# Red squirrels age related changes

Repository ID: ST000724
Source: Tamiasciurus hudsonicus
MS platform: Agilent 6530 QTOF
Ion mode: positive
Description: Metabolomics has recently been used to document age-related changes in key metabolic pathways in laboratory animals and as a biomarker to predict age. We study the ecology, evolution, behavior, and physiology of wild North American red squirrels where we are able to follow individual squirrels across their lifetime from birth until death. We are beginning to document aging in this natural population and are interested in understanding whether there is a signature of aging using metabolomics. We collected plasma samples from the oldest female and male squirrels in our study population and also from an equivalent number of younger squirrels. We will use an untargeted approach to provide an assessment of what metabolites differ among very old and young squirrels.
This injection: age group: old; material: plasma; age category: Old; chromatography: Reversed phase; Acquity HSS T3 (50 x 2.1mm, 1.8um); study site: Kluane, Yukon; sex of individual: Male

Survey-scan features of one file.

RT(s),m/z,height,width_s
1423,539.375,2.0e4,3
1424,184.985,5.6e4,41
1426,701.561,2.0e5,4
1426,723.544,6.7e4,4
1426,824.578,2.4e4,7
1426,370.257,2.1e4,4
1426,497.364,5.3e4,4
1426,641.407,3.9e4,4
1427,800.580,7.4e4,10
1427,822.563,4.5e4,7
1428,774.564,2.0e4,4
1428,721.586,4.4e4,4
1429,143.959,6.6e4,42
1431,669.559,1.4e5,23
1431,695.575,8.7e4,22
1431,369.352,5.2e4,32
1431,671.573,7.9e4,6
1431,754.539,5.3e4,7
1431,776.532,2.1e4,4
1432,689.562,3.9e5,4
1432,711.543,1.1e5,3
1432,719.571,2.1e4,4
1433,469.367,3.7e5,3
1433,826.560,2.3e4,6
1434,429.374,2.2e5,3
1434,569.386,1.3e6,3
1434,804.555,1.7e5,7
1434,592.461,2.5e4,3
1435,564.431,2.1e5,3
1435,293.178,2.3e4,5
1435,547.404,2.9e5,3
1436,823.574,1.9e4,3
1436,553.391,1.4e6,5
1436,531.409,9.5e5,4
1436,604.497,2.9e4,6
1437,730.538,1.0e5,4
1437,285.181,3.7e4,4
1437,576.466,2.9e4,6
1438,983.735,3.1e4,4
1439,780.556,3.2e5,6
1441,802.539,1.4e5,5
1441,669.559,3.2e4,4
1441,695.575,2.8e4,4
1441,901.726,2.6e4,4
1441,409.754,2.1e4,5
1443,756.556,4.6e5,4
1443,778.538,2.3e5,3
1443,397.755,4.0e4,3
1445,725.558,2.3e5,6
1445,703.576,1.4e6,5
1446,722.546,3.0e4,5
1447,371.265,6.1e4,6
1447,780.554,2.1e5,4
1447,830.567,5.8e4,7
1448,802.538,8.0e4,4
1448,852.551,2.3e4,4
1449,768.553,3.7e4,4
1450,806.570,5.2e5,4
1450,828.553,1.9e5,3
1450,422.762,3.6e4,3
1450,766.536,3.0e4,3
1451,744.554,1.1e5,4
1452,756.556,3.0e5,5
1453,782.571,1.3e6,5
1454,729.592,7.7e4,4
1454,740.525,2.5e4,5
1455,804.553,2.7e5,8
1455,410.762,4.8e4,8
1457,125.986,6.1e4,9
1457,732.556,1.2e5,4
1457,754.538,5.3e4,3
1457,143.959,4.3e4,9
1457,184.985,3.8e4,6
1457,168.982,2.9e4,7
1457,84.960,2.5e4,9
1458,792.551,2.0e4,4
1458,727.573,2.9e4,3
1459,705.592,1.1e5,4
1459,770.570,4.9e4,5
1460,806.570,1.0e6,5
1460,828.553,2.5e5,5
1460,422.762,4.4e4,5
1461,764.525,5.2e4,4
1462,717.591,7.6e4,4
1462,832.584,4.0e4,4
1463,809.585,6.0e4,5
1463,804.553,2.2e5,4
1463,410.762,3.6e4,3
1464,782.571,1.5e6,4
1469,758.571,1.7e6,7
1470,780.553,2.3e5,4
1470,832.583,4.3e4,7
1471,398.762,3.6e4,4
1471,792.587,2.2e4,4
1472,830.569,1.4e5,3
1472,423.770,2.3e4,3
1473,808.587,7.7e5,4
1473,766.539,3.2e4,4
1473,746.569,3.0e4,4
1476,784.586,1.6e6,11
1477,742.543,4.7e4,3
1478,806.569,2.3e5,11
1478,411.770,3.7e4,7
1479,125.986,2.9e4,4
1480,820.585,3.8e4,6
1480,731.608,2.9e5,5
1481,808.586,7.1e5,4
1481,753.589,3.9e4,5
1482,369.353,1.8e5,5
1482,766.573,1.4e5,4
1482,830.568,9.8e4,4
1482,788.565,2.3e4,4
1483,834.602,1.2e5,5
1483,796.587,4.3e5,4
1483,724.529,6.3e4,4
1483,818.570,5.4e4,5
1484,792.590,5.8e4,4
1484,756.554,5.2e4,5
1484,734.572,3.6e5,4
1485,742.572,2.5e4,4
1486,812.606,3.3e4,8
1486,184.985,2.1e4,9
1487,772.587,5.7e5,4
1487,794.570,1.3e5,4
1487,143.959,2.3e4,9
1487,405.770,2.3e4,5
1488,810.602,2.3e5,9
1488,832.583,5.4e4,7
1489,806.568,1.5e5,5
1489,411.769,2.6e4,5
1490,125.986,4.1e4,9
1490,768.591,1.4e5,4
1490,790.571,3.3e4,4
1491,757.622,4.6e4,4
1492,750.544,2.5e4,5
1493,744.591,1.0e5,6
1494,760.587,1.6e6,6
1495,779.558,2.1e4,5
1496,782.569,2.6e5,7
1496,399.769,4.4e4,7
1496,780.570,1.9e4,6
1497,143.959,2.1e4,8
1497,125.986,3.5e4,8
1498,816.583,3.8e4,5
1499,794.605,1.7e5,5
1499,834.601,8.2e5,5
1499,856.583,1.8e5,5
1499,436.777,3.0e4,5
1501,792.564,5.2e4,4
1501,770.605,8.0e4,4
1501,745.619,3.5e4,4
1501,798.600,3.3e4,5
1502,808.583,8.3e4,3
1503,832.583,1.2e5,4
1504,810.602,1.3e6,5
1506,768.555,2.0e4,4
1511,786.602,1.6e6,9
1512,744.556,6.6e4,4
1513,808.584,2.2e5,9
1514,412.777,3.8e4,8
1514,832.584,2.6e4,11
1514,836.617,1.3e5,5
1514,858.598,3.1e4,5
1514,720.591,2.2e4,5
1517,774.602,1.4e5,5
1517,758.601,2.6e4,6
1518,796.592,5.3e4,7
1521,770.604,5.1e4,5
1521,818.603,3.2e4,6
1521,792.586,2.2e4,5
1522,728.560,6.8e4,4
1522,750.542,2.7e4,4
1522,776.562,4.0e4,4
1523,768.587,3.2e4,5
1523,746.607,1.1e5,6
1525,781.618,2.6e4,7
1526,812.618,8.6e5,9
1526,834.600,2.1e5,11
1526,759.638,1.5e5,6
1526,425.785,3.7e4,10
1527,836.614,1.3e5,7
1527,858.599,2.6e4,5
1528,794.603,4.5e4,6
1530,752.560,1.3e5,5
1530,639.496,3.9e4,5
1531,774.545,3.4e4,5
1531,824.616,4.3e4,7
1532,762.602,1.3e5,5
1532,820.622,4.7e4,6
1533,784.585,4.5e4,6
1533,770.602,2.6e4,6
1534,778.576,5.7e4,5
1535,800.616,1.8e5,6
1535,728.561,9.6e4,5
1535,750.542,3.5e4,5
1536,822.605,8.2e4,6
1540,818.605,1.1e5,4
1540,796.624,2.5e5,5
1541,776.558,3.1e4,5
1542,785.653,2.2e4,4
